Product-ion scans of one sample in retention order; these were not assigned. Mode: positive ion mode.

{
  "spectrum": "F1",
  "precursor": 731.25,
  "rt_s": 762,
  "peaks": [[154.1228, 25], [186.1491, 57], [223.0641, 4], [237.0796, 100], [238.0801, 47], [450.3956, 4]]
}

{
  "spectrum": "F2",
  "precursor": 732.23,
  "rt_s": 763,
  "peaks": [[91.0575, 6], [154.1228, 11], [186.1490, 23], [187.1524, 5], [237.0796, 100], [238.0803, 14], [239.0763, 17], [299.0617, 9], [355.0703, 11], [359.0293, 5]]
}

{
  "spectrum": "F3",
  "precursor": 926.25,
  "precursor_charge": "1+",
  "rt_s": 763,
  "peaks": [[91.0574, 71], [167.0556, 24], [223.0640, 51], [225.0432, 46], [285.0096, 60], [299.0615, 100], [355.0702, 96], [359.0288, 60], [371.1020, 21], [429.0894, 29]]
}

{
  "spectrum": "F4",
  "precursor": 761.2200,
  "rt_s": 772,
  "peaks": [[91.0575, 100], [167.0556, 27], [225.0432, 38], [285.0094, 68], [286.0098, 38], [299.0615, 84], [300.0620, 58], [301.0589, 23], [355.0703, 75], [356.0709, 66]]
}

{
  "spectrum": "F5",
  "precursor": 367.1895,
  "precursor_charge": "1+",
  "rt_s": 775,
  "peaks": [[142.9387, 87], [367.1889, 100]]
}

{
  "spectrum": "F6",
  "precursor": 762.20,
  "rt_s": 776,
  "peaks": [[91.0575, 100], [167.0556, 38], [223.0640, 40], [225.0432, 42], [285.0085, 47], [299.0612, 84], [300.0621, 40], [301.0593, 68], [355.0703, 62], [357.0685, 64]]
}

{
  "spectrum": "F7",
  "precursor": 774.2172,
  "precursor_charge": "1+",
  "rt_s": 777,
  "peaks": [[91.0574, 12], [167.0554, 12], [181.0715, 6], [223.0644, 7], [237.0796, 100], [239.0962, 7], [299.0616, 33], [344.9776, 5], [355.0708, 5], [359.0288, 13]]
}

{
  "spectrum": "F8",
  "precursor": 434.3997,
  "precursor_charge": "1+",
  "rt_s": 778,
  "peaks": [[91.0543, 17], [93.0700, 25], [110.0967, 5], [119.0856, 71], [136.1122, 100], [151.1120, 30], [168.1385, 45], [284.2946, 10], [402.3708, 6]]
}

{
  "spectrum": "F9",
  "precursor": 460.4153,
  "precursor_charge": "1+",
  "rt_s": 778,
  "peaks": [[91.0543, 23], [93.0700, 39], [95.0856, 6], [119.0856, 90], [136.1122, 100], [138.1277, 5], [151.1119, 39], [168.1385, 45], [428.3891, 9]]
}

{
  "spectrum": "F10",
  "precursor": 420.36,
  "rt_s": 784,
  "peaks": [[80.9480, 29], [90.9767, 32], [148.9355, 1], [158.9643, 17], [216.9230, 23], [226.9517, 13], [420.3629, 100]]
}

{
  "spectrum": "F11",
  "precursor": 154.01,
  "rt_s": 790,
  "peaks": [[84.9599, 100], [89.0020, 26], [90.0008, 40], [99.0061, 22], [99.9872, 19], [101.0115, 34], [112.9668, 81], [113.9639, 24], [130.9775, 35], [130.9890, 23]]
}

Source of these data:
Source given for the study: environmental samples
MS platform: Q Exactive
Preparation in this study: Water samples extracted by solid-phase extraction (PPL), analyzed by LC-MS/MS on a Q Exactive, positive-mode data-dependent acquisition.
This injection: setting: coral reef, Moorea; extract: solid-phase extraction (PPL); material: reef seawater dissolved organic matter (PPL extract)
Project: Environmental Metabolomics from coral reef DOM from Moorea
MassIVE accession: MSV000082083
